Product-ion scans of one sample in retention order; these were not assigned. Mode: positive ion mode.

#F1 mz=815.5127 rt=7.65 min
184.073=27
629.550=7
630.550=3
631.564=5
671.595=4
673.606=3
815.513=100

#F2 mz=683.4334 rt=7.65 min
71.086=1
73.065=1
89.060=1
184.073=2
374.945=1
419.262=1
683.434=100

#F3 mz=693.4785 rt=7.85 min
135.006=4
184.073=12
693.478=100

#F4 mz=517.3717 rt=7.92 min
517.370=100

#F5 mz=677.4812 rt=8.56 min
184.073=19
675.449=3
677.483=100

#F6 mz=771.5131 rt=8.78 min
123.118=4
146.981=7
184.073=100
185.081=10
195.004=44
313.274=4
577.518=7
578.515=4
597.107=4
599.504=4
603.529=4
628.503=4
769.486=5
771.509=9

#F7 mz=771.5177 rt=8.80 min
184.073=100
185.075=7
195.003=41
324.290=4
577.518=5
628.516=16
629.521=5
769.505=4

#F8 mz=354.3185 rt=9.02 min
77.005=9
82.065=7
85.047=5
99.060=8
125.000=18
184.073=100
185.078=5
230.140=5
256.264=5
264.267=44
265.272=14
313.291=5

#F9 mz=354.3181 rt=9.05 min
75.026=5
85.046=7
86.096=13
99.060=5
113.076=12
125.000=19
148.087=8
184.072=100
185.075=13
230.138=5
264.267=74
265.274=9

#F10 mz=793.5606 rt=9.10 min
86.095=13
124.999=4
146.980=11
184.072=92
185.075=14
186.081=9
198.973=16
373.265=5
542.490=11
605.555=8
625.518=5
666.490=22
667.487=11
725.558=17
726.558=14
749.513=5
783.579=5
790.551=7
791.442=5
793.564=100

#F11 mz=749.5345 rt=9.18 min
135.043=5
184.072=100
185.076=6
195.001=10
265.252=9
313.274=4
339.289=6
569.451=5
577.519=51
578.521=15
579.519=5
605.541=6
606.563=5
609.508=8
725.565=5
746.605=6
749.541=67

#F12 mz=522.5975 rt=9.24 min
184.072=5
463.303=5
481.250=15
482.256=7
522.598=100

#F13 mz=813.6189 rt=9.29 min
86.095=1
113.095=1
123.118=1
146.980=7
147.985=1
149.129=1
155.009=1
184.073=100
185.077=8
207.997=2
348.250=1
369.339=1
373.240=1
503.331=1
542.494=1
603.533=1
604.539=2
625.522=1
626.515=4
627.524=5
628.542=1
629.549=10
630.557=4
631.562=9
632.574=2
666.476=1
671.597=12
672.604=10
750.512=3
751.507=4
752.511=1
809.584=2
810.478=1
810.590=10
811.596=4
813.616=3

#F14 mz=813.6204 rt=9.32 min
83.085=2
86.096=1
95.084=2
109.104=2
124.998=2
137.132=2
146.981=8
184.073=100
185.078=3
186.080=2
261.219=2
263.235=1
304.264=2
335.257=1
337.280=1
603.523=1
604.545=1
605.537=2
626.516=2
627.528=5
628.532=1
629.552=13
630.554=6
631.565=16
632.573=5
633.572=2
671.597=14
672.600=7
673.587=1
750.508=2
751.519=3
752.518=1
809.585=1
810.591=9
811.593=3
813.622=2

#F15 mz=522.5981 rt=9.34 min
184.072=9
270.318=3
479.269=5
522.598=100

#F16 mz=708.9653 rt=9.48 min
125.000=5
137.061=3
184.073=100
185.075=25
186.076=16
708.965=15

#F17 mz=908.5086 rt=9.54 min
146.981=9
184.071=5
283.019=47
305.978=100
306.985=33
307.972=6
603.538=31
604.538=22
629.544=7
905.423=5
905.483=8
908.515=24

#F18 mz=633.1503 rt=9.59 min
73.046=5
105.070=2
123.042=3
197.077=2
223.063=7
224.066=2
225.042=5
225.069=4
281.056=2
283.052=3
287.001=3
299.062=4
300.066=3
311.296=2
355.070=4
356.073=4
357.067=8
358.066=4
361.028=2
431.101=2
633.150=100

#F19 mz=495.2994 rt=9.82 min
123.042=3
184.069=3
193.083=4
209.083=3
223.091=3
493.230=3
493.307=4
495.301=100

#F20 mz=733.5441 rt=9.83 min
124.998=2
184.072=100
185.077=5
589.523=6
730.539=2
731.450=2
733.543=32

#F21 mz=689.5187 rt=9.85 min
184.074=23
227.127=4
282.282=9
686.427=6
689.523=100

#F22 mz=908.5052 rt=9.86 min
86.096=6
194.997=6
283.018=40
284.035=8
305.981=100
306.982=16
307.977=6
603.542=18
604.536=8
629.567=5
651.549=7
744.560=6
766.549=6
782.579=6
905.490=6
908.513=44

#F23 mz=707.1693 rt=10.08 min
86.096=1
125.000=3
184.073=100
185.077=8
186.077=2
223.060=3
224.062=1
299.067=2
301.057=1
342.022=1
355.069=3
356.069=4
357.067=4
358.066=2
359.027=2
360.028=1
361.025=2
372.101=1
373.099=2
431.084=1
707.168=51

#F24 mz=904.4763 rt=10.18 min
184.074=6
289.988=5
303.982=7
305.980=100
306.980=13
307.982=5
425.180=3
599.496=10
600.521=4
602.254=12
603.254=4
603.528=6
605.553=4
902.473=3
904.473=37

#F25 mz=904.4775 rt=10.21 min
104.105=7
123.043=4
146.985=3
284.002=5
289.988=4
303.946=4
303.983=8
305.980=100
306.978=14
307.982=4
599.500=6
602.252=8
603.261=4
603.527=6
605.552=6
904.477=51

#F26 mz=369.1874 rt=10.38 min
123.040=59
139.059=41
183.062=100
184.889=50
209.078=59
284.292=41
367.168=47

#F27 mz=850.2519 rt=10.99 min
147.063=3
149.044=5
167.055=6
221.084=4
223.063=22
225.044=5
266.998=8
281.049=15
282.051=6
283.050=4
285.010=14
287.008=3
297.080=5
298.084=4
299.062=20
300.062=7
301.061=4
341.018=17
342.019=6
355.070=100
356.071=33
357.067=18
358.068=4
359.029=19
360.027=7
371.101=36
372.101=11
373.099=8
415.035=5
429.090=22
430.091=10
431.084=6
445.117=7
446.119=4
447.118=4
503.108=6

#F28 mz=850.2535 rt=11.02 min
73.047=8
147.066=3
149.044=4
167.055=4
221.083=4
223.063=25
224.065=4
225.047=6
239.094=4
267.000=7
281.053=17
285.011=16
286.012=7
297.082=5
299.061=29
300.060=5
301.063=2
341.017=18
342.019=4
343.018=3
355.070=100
356.072=29
357.067=19
358.065=3
359.028=23
360.030=7
371.100=29
372.104=9
373.095=7
415.040=4
429.090=22
430.088=11
431.080=7
445.120=11
446.122=5
503.108=5

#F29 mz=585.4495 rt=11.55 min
137.055=2
181.084=6
191.028=2
223.096=3
237.109=4
265.108=2
279.119=2
293.172=2
295.148=2
303.151=2
341.155=2
529.388=7
530.383=2
531.390=2
582.400=3
583.281=2
583.320=2
583.421=2
585.448=100

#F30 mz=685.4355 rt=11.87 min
685.436=100

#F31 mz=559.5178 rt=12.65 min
121.063=5
123.042=10
179.068=5
181.082=6
193.088=5
195.099=5
209.080=5
226.951=5
235.128=5
237.114=7
255.122=8
267.121=6
295.150=5
335.226=4
473.242=4
557.303=6
557.432=9
557.498=5
559.520=100

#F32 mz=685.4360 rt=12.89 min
175.040=8
181.083=7
193.082=8
195.100=8
209.074=9
217.103=9
237.094=6
237.114=8
241.076=5
251.096=6
255.121=7
267.123=6
329.156=12
341.144=6
352.184=6
379.173=7
683.355=5
683.449=15
685.434=100

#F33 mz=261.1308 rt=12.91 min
189.088=2
259.112=2
261.130=100

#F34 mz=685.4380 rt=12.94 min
123.041=12
175.033=7
193.078=8
237.111=9
255.123=5
295.146=5
297.127=6
325.120=6
351.181=5
383.206=6
683.318=6
683.442=10
685.438=100

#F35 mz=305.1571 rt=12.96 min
91.050=6
167.992=7
212.237=5
217.103=5
219.132=5
247.090=6
249.113=6
303.141=16
303.185=8
305.157=100

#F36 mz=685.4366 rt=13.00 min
181.080=9
195.099=6
197.077=8
223.093=8
251.133=6
295.151=7
305.133=6
325.159=5
329.158=8
683.332=7
683.397=7
683.436=10
685.435=100

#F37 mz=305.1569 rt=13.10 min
91.058=2
167.994=5
212.237=3
303.141=11
305.156=100

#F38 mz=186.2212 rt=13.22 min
59.928=3
60.934=3
84.943=10
85.942=3
98.961=27
99.967=4
100.956=12
101.964=3
102.954=5
114.956=23
115.963=6
116.971=100
117.958=6
117.977=8
118.967=35
119.967=4
120.966=4
125.972=2
126.967=75
127.974=9
128.962=29
129.966=5
130.952=5
131.949=2
132.945=3
132.964=3
139.987=3
143.957=5
148.963=13
150.957=4
158.958=3
161.970=3
186.222=4

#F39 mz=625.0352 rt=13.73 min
331.954=1
393.971=2
413.978=1
415.973=1
455.988=2
475.993=2
477.990=4
540.006=11
541.008=1
558.017=3
622.029=100
623.031=18

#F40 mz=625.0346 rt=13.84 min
331.953=1
393.971=2
413.977=1
415.973=1
455.987=2
475.993=2
477.989=4
540.006=11
541.010=2
558.018=4
622.029=100
623.032=17

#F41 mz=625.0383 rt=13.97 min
331.954=1
351.960=1
393.971=2
413.976=2
415.972=2
455.987=2
475.994=2
477.990=4
540.006=12
541.008=2
558.018=3
622.029=100
623.032=18

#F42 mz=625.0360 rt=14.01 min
331.953=1
393.970=2
413.978=1
415.972=2
455.988=2
475.995=3
477.989=5
540.006=11
541.009=2
558.017=4
622.029=100
623.031=19

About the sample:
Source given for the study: food metagenome
Instrument: maXis
Preparation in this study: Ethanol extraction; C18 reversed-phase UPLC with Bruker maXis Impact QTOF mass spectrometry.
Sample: extract: ethanol; material: food; method: C18 RP-UPLC, Bruker maXis Impact QTOF
Project: ONR - Human Diet - QTOF
Keywords: food
